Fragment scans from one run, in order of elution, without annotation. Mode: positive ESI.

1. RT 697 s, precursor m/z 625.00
98.962 150
100.076 191
134.097 159
160.076 774
201.047 426
255.093 214
256.099 636
257.107 999
258.111 187
279.094 427
282.222 571
296.238 295
301.077 185
310.254 176
313.169 137
319.145 146
342.316 139
344.331 273
356.331 147
413.324 206
414.296 846
415.299 147
443.333 328
457.351 231
466.534 335
525.350 183
545.273 605
546.277 138

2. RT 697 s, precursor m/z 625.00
98.962 193
100.076 243
124.088 160
134.097 202
160.076 999
201.047 533
256.100 494
257.107 775
276.176 170
279.094 511
282.222 657
284.295 185
294.223 168
296.238 372
301.077 219
310.253 218
330.315 236
342.316 188
344.331 394
356.332 197
413.323 241
414.296 639
443.334 410
457.350 288
466.534 350
487.360 161
525.351 211
545.273 641

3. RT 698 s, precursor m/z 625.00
98.962 200
100.076 261
160.076 999
201.047 641
228.233 207
256.100 390
257.107 523
276.174 192
279.094 632
280.207 221
282.222 506
284.295 213
294.223 199
296.238 355
301.077 260
310.253 233
330.315 273
342.315 204
344.331 466
356.331 211
413.323 267
414.298 301
443.334 414
457.350 322
466.535 313
525.351 248
540.538 224
545.273 514

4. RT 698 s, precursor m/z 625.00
100.076 263
160.076 999
201.047 623
228.233 308
256.100 291
257.107 430
276.174 176
279.094 604
280.206 190
282.223 279
290.192 175
294.222 217
296.238 350
301.076 223
308.236 187
310.253 223
330.317 239
342.315 207
344.331 457
356.330 216
413.322 229
443.333 402
457.349 257
487.362 195
525.348 236
540.536 294
545.274 295
620.409 190

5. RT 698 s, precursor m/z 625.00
98.962 188
100.076 242
124.087 185
160.076 999
201.047 551
228.232 295
256.100 262
257.107 380
279.095 610
280.207 212
282.222 208
290.192 253
294.223 187
296.238 318
301.076 202
310.255 222
330.317 244
344.332 464
356.331 228
413.323 220
443.334 336
457.349 303
487.360 185
524.343 183
525.349 205
540.535 267
545.273 182
620.411 209

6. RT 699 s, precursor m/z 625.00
98.963 200
100.076 263
124.087 164
160.076 999
201.047 529
228.233 239
256.100 257
257.107 373
276.174 169
279.094 568
280.207 184
290.191 295
294.223 215
296.239 301
308.237 168
310.253 181
330.316 212
342.316 198
344.332 430
356.332 203
413.324 206
443.334 284
457.350 245
487.361 161
524.342 183
525.347 187
540.535 212
620.410 217

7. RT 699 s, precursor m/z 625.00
98.962 185
100.076 245
124.087 153
160.076 999
201.047 490
228.232 157
256.101 241
257.107 348
276.175 184
279.093 528
280.206 172
290.190 365
294.221 210
296.238 312
308.238 171
310.252 169
330.315 148
342.316 184
344.331 349
356.332 199
413.323 163
443.334 301
457.348 258
487.359 140
525.351 188
540.536 164
598.394 143
620.411 242

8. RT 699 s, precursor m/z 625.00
98.962 175
100.076 242
124.087 151
160.076 999
201.046 511
256.101 293
257.108 380
276.175 159
279.094 547
280.206 156
290.190 408
294.222 232
296.238 322
308.238 144
310.254 154
330.316 171
342.316 187
344.331 347
356.331 198
413.324 198
443.334 272
457.349 246
487.361 168
501.376 153
524.342 175
525.350 167
598.396 181
620.410 209

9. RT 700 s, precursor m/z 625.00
98.962 177
100.076 251
117.059 152
124.086 183
160.076 999
201.047 595
256.099 237
257.107 396
276.176 189
279.094 610
280.207 158
290.191 463
294.221 229
296.237 336
308.238 178
310.253 163
330.316 165
342.315 197
344.331 330
356.331 201
413.322 177
443.334 263
457.350 255
487.359 166
524.343 182
525.348 154
598.396 242
620.407 194

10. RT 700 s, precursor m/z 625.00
58.029 202
69.994 292
95.086 205
98.962 370
100.076 589
124.087 260
160.076 999
201.047 572
256.100 281
257.108 333
276.176 224
279.095 641
290.192 475
294.223 208
296.239 445
308.240 190
342.317 215
344.332 377
356.333 230
413.325 246
443.336 321
457.352 276
487.364 178
501.380 189
524.342 188
564.609 187
598.405 199
620.416 198

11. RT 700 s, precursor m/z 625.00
98.962 212
100.076 318
124.087 229
160.076 999
201.046 626
256.101 288
257.108 390
276.175 243
279.094 701
290.190 519
294.221 263
296.238 438
310.253 175
319.146 160
342.315 215
344.331 374
356.332 237
413.323 212
443.334 291
457.349 240
487.359 183
501.376 188
524.341 187
525.349 173
564.609 284
598.395 271
598.898 179
620.410 235

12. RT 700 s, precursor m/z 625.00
98.961 241
100.076 348
124.087 217
160.076 999
201.047 735
256.101 316
257.108 391
276.176 249
279.094 753
280.206 179
282.224 184
290.190 439
294.221 261
296.237 524
301.077 176
310.252 184
319.146 176
342.314 226
344.331 442
356.332 266
413.325 238
443.335 352
457.350 313
487.358 180
564.608 266
598.394 321
598.898 203
620.409 301

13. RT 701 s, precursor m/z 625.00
98.962 214
100.076 344
124.088 225
160.076 999
201.047 697
256.099 274
257.107 373
276.175 235
279.094 711
280.206 166
282.223 174
290.191 287
294.222 219
296.237 473
310.252 177
342.315 246
344.332 380
356.332 233
413.324 191
443.334 293
457.350 230
487.358 160
501.376 171
564.607 213
598.396 339
598.899 210
620.411 246
621.404 159

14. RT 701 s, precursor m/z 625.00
98.962 209
100.076 363
124.087 199
160.076 999
201.046 655
256.101 288
257.107 384
276.175 251
279.094 677
282.223 197
290.191 230
294.223 266
296.238 542
310.253 204
330.316 182
342.315 235
344.331 527
356.331 232
413.323 224
443.334 313
457.350 309
487.361 199
524.343 179
564.607 196
598.396 343
598.898 194
603.441 192
620.413 259

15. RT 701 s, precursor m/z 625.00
98.962 206
100.076 308
124.087 232
160.076 999
201.047 690
256.101 287
257.107 355
276.176 242
279.094 708
280.207 177
294.222 222
296.238 447
301.076 174
308.238 174
310.254 186
319.146 172
342.316 234
344.331 522
356.331 239
413.323 198
443.335 278
457.349 268
501.378 170
564.610 176
598.396 286
598.899 190
603.445 180
620.410 226

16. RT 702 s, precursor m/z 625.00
98.961 204
100.076 286
124.087 203
160.076 999
201.047 727
256.100 271
257.108 383
276.175 255
279.094 725
282.221 184
294.222 214
296.238 431
301.075 171
310.254 238
312.268 167
330.314 171
342.315 221
344.330 595
356.332 253
413.323 192
443.335 298
457.350 236
487.362 186
501.375 182
509.344 251
576.384 208
598.396 303
620.409 184

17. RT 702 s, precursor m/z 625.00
98.962 182
100.076 292
124.087 253
160.076 999
201.046 611
256.101 250
257.107 338
276.175 216
278.190 209
279.094 709
280.206 168
294.223 205
296.238 370
298.254 168
310.255 177
340.301 166
342.316 212
344.331 643
356.332 202
413.323 186
443.333 261
457.351 228
487.360 177
509.344 331
576.385 179
598.395 270
598.898 178
620.411 180

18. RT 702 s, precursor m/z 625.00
98.962 240
100.076 332
124.088 216
160.076 999
201.047 724
256.100 240
257.107 341
276.175 239
278.191 200
279.094 689
280.206 189
282.223 179
294.223 234
296.237 383
301.077 177
310.253 223
330.316 194
342.314 220
344.331 696
356.332 242
413.323 213
443.334 267
457.350 254
487.359 177
509.344 447
576.384 199
598.396 252
598.897 189

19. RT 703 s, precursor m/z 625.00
98.962 225
100.076 363
124.087 217
160.076 999
201.047 734
256.101 256
257.108 366
276.175 251
278.191 315
279.094 671
280.208 240
294.222 244
296.238 398
310.254 235
330.315 228
342.315 241
344.331 837
356.331 251
413.324 222
425.300 211
427.211 199
443.336 295
457.350 295
487.359 194
509.347 516
576.385 300
598.397 313
598.899 199

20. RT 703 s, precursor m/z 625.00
98.962 214
100.076 391
124.087 237
160.076 999
201.046 757
256.099 216
257.107 337
276.174 246
278.190 345
279.094 837
280.206 223
282.223 260
294.222 291
296.237 435
310.252 221
312.270 209
330.315 256
342.314 251
344.330 862
356.331 246
413.323 218
427.213 202
443.333 305
457.349 293
487.361 242
509.345 410
576.385 302
598.397 277

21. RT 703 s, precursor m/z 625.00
98.962 254
100.076 358
124.087 250
160.076 999
201.047 691
256.100 238
257.107 364
276.174 246
278.190 378
279.093 701
280.207 259
282.222 242
294.221 304
296.238 423
310.253 223
330.314 295
342.315 226
344.331 781
356.331 237
413.324 197
425.300 206
427.211 198
443.334 300
457.349 286
509.345 270
525.340 197
576.382 326
598.393 218

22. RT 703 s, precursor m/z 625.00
98.961 228
100.076 403
124.087 242
160.076 999
201.047 779
256.101 287
257.108 386
276.175 268
278.190 406
279.094 834
280.205 250
282.221 292
294.222 352
296.238 432
310.254 277
330.316 350
342.317 272
344.331 694
356.331 240
413.322 239
427.210 252
443.334 270
457.350 280
487.361 221
554.369 298
576.384 386
576.885 232
598.396 242

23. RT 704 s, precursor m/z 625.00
98.962 259
100.076 418
124.087 274
160.076 999
201.047 807
256.100 264
257.107 363
276.175 222
278.191 379
279.093 770
280.206 209
282.221 291
294.222 342
296.238 449
310.253 235
330.316 294
342.315 258
344.331 584
356.332 240
413.324 244
427.212 254
443.332 265
457.349 331
487.361 242
554.370 344
559.418 224
576.385 374
576.883 204

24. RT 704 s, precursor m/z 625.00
98.962 251
100.076 389
124.088 276
160.076 999
201.046 801
256.101 261
257.107 380
278.190 346
279.094 821
282.221 311
294.221 378
296.237 480
310.253 245
330.316 305
342.315 227
344.331 502
356.332 237
413.325 229
427.210 245
443.333 300
457.349 282
487.359 235
525.336 214
554.370 416
554.871 209
559.417 257
576.384 437
576.885 268

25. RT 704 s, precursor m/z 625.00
98.962 260
100.076 394
124.087 247
160.076 999
201.047 784
256.103 313
257.107 395
278.191 303
279.094 852
280.206 205
282.222 293
294.222 358
296.237 448
310.253 223
330.316 293
342.317 222
344.332 363
356.333 241
413.325 252
427.211 270
443.336 297
457.349 285
501.375 202
554.370 545
554.873 279
559.419 295
576.385 476
576.885 231

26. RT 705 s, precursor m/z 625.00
98.962 266
100.076 420
124.087 245
160.076 996
201.047 877
256.100 278
257.108 448
278.100 393
279.095 999
282.222 318
294.221 361
296.238 514
301.075 241
310.253 258
330.316 276
342.317 272
344.332 332
356.332 290
358.348 239
413.323 230
427.211 330
443.334 291
457.349 310
554.370 640
554.871 333
559.418 249
576.385 453
576.882 256

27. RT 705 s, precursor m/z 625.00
98.962 266
100.076 383
124.087 279
160.076 999
201.047 871
256.099 247
257.108 455
278.101 507
279.095 960
282.221 281
284.295 358
294.222 405
296.237 551
310.252 269
330.315 256
342.317 275
344.332 314
356.332 248
358.349 283
427.211 328
443.335 373
457.350 284
487.361 328
501.380 249
554.370 789
554.872 442
576.385 488
576.885 259

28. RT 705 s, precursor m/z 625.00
98.962 224
100.077 397
124.088 237
160.076 999
201.047 822
256.099 307
257.108 476
278.100 674
279.095 920
282.223 248
284.295 815
294.222 364
296.237 467
298.252 207
310.253 250
330.316 212
342.315 212
344.330 266
356.333 245
358.346 266
427.210 224
443.333 292
457.351 284
487.360 229
554.371 826
554.871 436
576.384 421
576.885 272

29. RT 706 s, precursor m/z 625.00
98.962 125
100.076 188
124.087 131
160.076 527
201.047 460
256.101 176
257.108 211
278.100 441
279.095 552
284.295 999
285.299 190
294.222 191
296.238 268
310.253 147
342.316 121
344.332 121
356.332 121
358.346 150
413.323 116
427.211 146
443.334 170
457.350 141
487.360 113
554.371 518
554.872 298
555.375 127
576.385 270
576.886 150

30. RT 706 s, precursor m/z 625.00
98.962 68
100.076 103
124.087 79
160.076 292
201.047 242
256.100 101
257.108 136
278.100 265
279.095 275
284.295 999
285.299 183
294.222 96
296.237 144
310.253 74
330.316 66
342.315 73
344.332 71
356.331 63
358.347 95
413.324 69
427.210 81
443.333 80
457.349 80
554.370 322
554.872 189
555.375 68
576.384 121
576.884 73

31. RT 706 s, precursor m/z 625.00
98.962 48
100.076 86
124.087 50
160.076 198
201.047 175
256.101 57
257.108 71
278.100 161
279.095 196
280.206 49
284.295 999
285.298 189
294.221 65
296.237 90
310.254 52
342.316 49
344.330 54
356.331 45
358.348 57
427.211 60
443.333 57
457.350 55
487.359 52
554.370 250
554.872 137
555.373 49
576.385 81
576.886 48

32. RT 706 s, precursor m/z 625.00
98.961 38
100.076 63
124.088 37
160.076 149
201.047 132
256.101 40
257.108 58
268.117 35
278.100 104
279.095 160
280.207 38
284.295 999
285.298 185
294.222 50
296.239 68
310.254 43
342.316 38
344.331 38
358.347 39
365.287 42
427.210 42
443.334 49
457.349 44
487.360 36
554.370 232
554.873 129
555.372 47
576.383 56

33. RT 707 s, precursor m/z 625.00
100.076 66
124.086 44
160.076 160
201.047 129
256.101 40
257.107 55
268.115 48
278.100 78
279.095 147
280.206 35
284.295 999
285.298 193
294.222 46
296.238 65
310.253 37
342.315 35
344.332 42
358.346 40
365.288 41
427.211 45
443.334 46
457.349 48
487.359 41
515.390 36
554.370 244
554.873 150
555.372 58
576.383 55

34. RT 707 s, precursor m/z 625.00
98.962 47
100.076 66
124.088 45
160.076 188
201.047 175
256.100 48
257.108 67
268.116 59
278.101 66
279.095 174
284.295 999
285.299 195
294.221 47
296.237 76
310.253 50
342.316 49
344.331 50
356.332 45
358.347 46
427.212 56
443.335 63
457.350 49
487.360 46
515.391 49
554.370 342
554.873 212
555.376 69
576.383 71

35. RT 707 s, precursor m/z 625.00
98.961 58
100.076 99
124.087 73
160.076 238
201.047 227
256.101 74
257.108 118
268.115 79
276.175 61
279.094 236
284.295 999
285.299 173
294.223 64
296.238 101
310.254 67
342.316 66
344.331 80
356.333 59
358.347 56
427.212 74
443.334 73
457.351 62
487.359 66
515.394 74
554.370 508
554.872 280
555.375 114
576.384 92

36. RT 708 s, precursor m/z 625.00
98.962 120
100.076 194
124.087 129
160.076 421
201.047 402
256.101 135
257.107 190
268.116 168
276.176 105
279.094 415
280.207 113
284.295 999
285.299 171
294.223 119
296.237 169
308.238 99
342.316 112
344.331 138
358.347 99
427.211 124
443.334 127
457.349 135
487.357 101
515.392 144
554.370 945
554.873 539
555.374 211
576.387 147

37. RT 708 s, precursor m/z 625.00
100.077 176
124.087 130
160.075 438
201.047 391
256.100 143
257.107 192
268.117 144
276.175 106
279.094 405
283.265 127
284.296 516
294.222 122
296.238 172
301.077 98
310.253 115
342.316 112
344.331 156
413.323 101
427.209 134
443.334 141
457.348 124
487.361 118
515.390 151
523.361 144
554.370 999
554.871 594
555.374 231
576.382 118

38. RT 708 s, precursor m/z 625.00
100.076 144
124.087 113
160.076 402
201.047 367
256.100 127
257.108 164
268.116 89
276.175 120
279.094 360
283.263 131
284.295 223
294.222 107
296.238 165
310.253 99
342.316 101
344.332 115
358.348 93
427.210 100
443.335 125
457.350 127
487.360 110
515.393 135
523.360 157
554.370 999
554.872 560
555.372 202
576.384 107
621.403 95

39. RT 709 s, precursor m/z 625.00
98.962 92
100.076 161
124.088 107
160.076 395
201.047 341
256.101 124
257.109 169
276.176 127
279.094 336
283.263 147
294.222 89
296.237 133
310.253 88
342.317 91
344.332 111
356.331 87
413.322 87
427.213 94
443.333 109
457.348 103
487.360 108
515.392 94
523.360 160
554.371 999
554.872 581
555.373 217
576.383 88
621.402 100

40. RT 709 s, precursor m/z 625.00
98.962 89
100.076 160
124.087 117
160.076 389
201.047 325
228.233 132
256.100 131
257.109 163
276.174 124
279.094 364
283.264 155
290.192 97
294.221 95
296.238 140
310.254 89
342.316 111
344.331 138
443.334 118
457.348 114
487.361 104
515.391 97
523.360 150
554.370 999
554.873 634
555.372 225
573.473 96
577.371 90
621.402 91

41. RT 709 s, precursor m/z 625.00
100.076 156
124.087 103
160.076 377
201.047 320
228.233 170
256.102 101
257.108 131
276.175 135
279.094 321
283.264 189
290.190 120
294.222 99
296.238 118
308.237 91
342.317 90
344.332 135
356.331 87
443.334 122
455.335 111
457.348 120
487.360 107
515.391 113
554.371 999
554.872 586
555.372 225
573.471 108
577.373 105
587.413 120

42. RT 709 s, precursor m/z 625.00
98.962 86
100.076 151
124.087 85
160.076 333
201.047 284
228.233 172
257.108 147
276.175 118
278.101 93
279.095 312
283.264 185
290.191 155
294.222 89
296.238 117
310.312 96
344.331 134
411.309 125
443.335 108
455.334 160
457.349 99
487.360 105
499.359 115
515.393 95
543.387 107
554.372 999
554.872 553
555.371 222
587.414 172

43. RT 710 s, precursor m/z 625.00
100.076 131
160.076 329
201.047 304
228.233 138
257.109 130
276.175 128
278.101 124
279.095 337
283.264 188
290.190 195
294.222 102
296.238 118
344.330 152
358.347 98
411.307 127
443.334 107
455.334 208
457.348 116
487.360 97
499.360 174
515.393 105
543.386 172
554.370 999
554.872 601
555.369 277
577.371 100
587.412 186
589.301 93

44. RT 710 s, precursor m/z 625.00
100.076 155
124.088 108
160.076 339
201.047 301
228.233 109
257.108 113
276.175 110
278.101 152
279.095 336
283.264 180
290.191 224
296.238 143
344.332 155
358.346 98
411.308 110
443.333 101
455.334 250
457.347 105
487.361 95
499.361 251
515.392 104
543.385 209
554.370 999
554.872 610
555.370 277
555.870 100
577.373 102
587.413 190

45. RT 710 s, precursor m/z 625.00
100.076 147
124.087 96
160.076 315
201.047 295
257.108 124
276.175 95
278.100 160
279.094 335
283.263 157
290.191 262
294.221 102
296.237 154
342.316 95
344.331 168
358.347 98
443.334 109
455.335 239
457.348 123
471.365 104
487.360 95
499.360 279
543.386 216
554.371 999
554.873 611
555.369 274
555.868 98
587.413 143
590.598 103

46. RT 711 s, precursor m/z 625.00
100.076 140
160.076 311
201.047 297
257.108 109
276.175 91
278.101 162
279.094 335
283.264 135
290.191 255
294.223 101
296.237 149
342.316 93
344.331 208
358.347 108
443.334 106
455.334 189
457.348 93
471.364 101
487.363 98
499.361 239
533.346 94
543.387 191
554.371 999
554.872 573
555.370 289
555.868 92
587.413 92
590.598 113

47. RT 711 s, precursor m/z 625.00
100.076 143
124.088 103
160.076 304
201.047 300
257.108 139
278.101 134
279.095 334
283.264 89
290.191 216
292.115 84
294.223 84
296.239 154
330.316 97
342.317 86
344.331 192
358.347 108
443.334 103
455.335 119
457.349 105
471.365 135
487.360 103
499.361 201
533.346 95
543.387 138
554.371 999
554.873 557
555.370 247
590.600 117

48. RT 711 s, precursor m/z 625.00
100.076 145
124.087 95
160.076 285
201.047 327
257.109 126
272.143 117
278.101 116
279.094 347
290.191 230
292.116 119
296.238 167
310.254 98
330.316 123
344.332 262
358.346 127
443.334 112
457.347 101
471.364 155
487.359 110
499.360 144
523.361 114
533.348 98
554.371 999
554.872 590
555.372 264
555.873 92
559.132 140
590.601 121

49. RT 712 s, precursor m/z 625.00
100.076 140
124.087 93
160.076 280
201.047 335
256.101 101
257.107 118
272.145 148
279.095 367
290.191 179
292.118 99
296.237 152
310.253 92
330.316 124
344.332 266
358.346 120
443.333 107
457.349 104
471.365 188
487.361 100
511.335 111
523.359 149
554.371 999
554.872 538
555.374 252
559.131 307
560.132 136
561.131 99
590.598 109

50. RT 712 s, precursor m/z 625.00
100.076 142
124.087 91
160.076 338
201.046 359
256.100 96
257.108 130
272.144 155
279.094 361
290.190 164
292.116 98
296.237 179
310.253 110
330.316 143
344.331 313
358.347 133
443.333 107
457.347 106
471.365 231
487.361 109
511.334 110
515.391 111
523.360 165
554.370 999
554.871 596
555.372 213
559.131 698
560.132 338
561.130 235

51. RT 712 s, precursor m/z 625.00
100.076 118
160.076 244
201.047 252
257.107 82
267.000 107
272.145 118
279.095 272
281.053 109
290.191 125
296.237 115
310.253 88
330.316 102
344.331 223
355.070 111
358.348 89
443.334 85
471.365 170
487.360 87
489.322 88
515.393 81
523.362 116
554.371 724
554.872 408
555.373 154
559.132 999
560.132 479
561.130 340
562.130 95

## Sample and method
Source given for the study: cover crops
Setting: hydroponic
Method: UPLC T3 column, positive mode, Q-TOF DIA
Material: root exudate
Title: CoverCrop RootExudates LCMS/MS DIA
Repository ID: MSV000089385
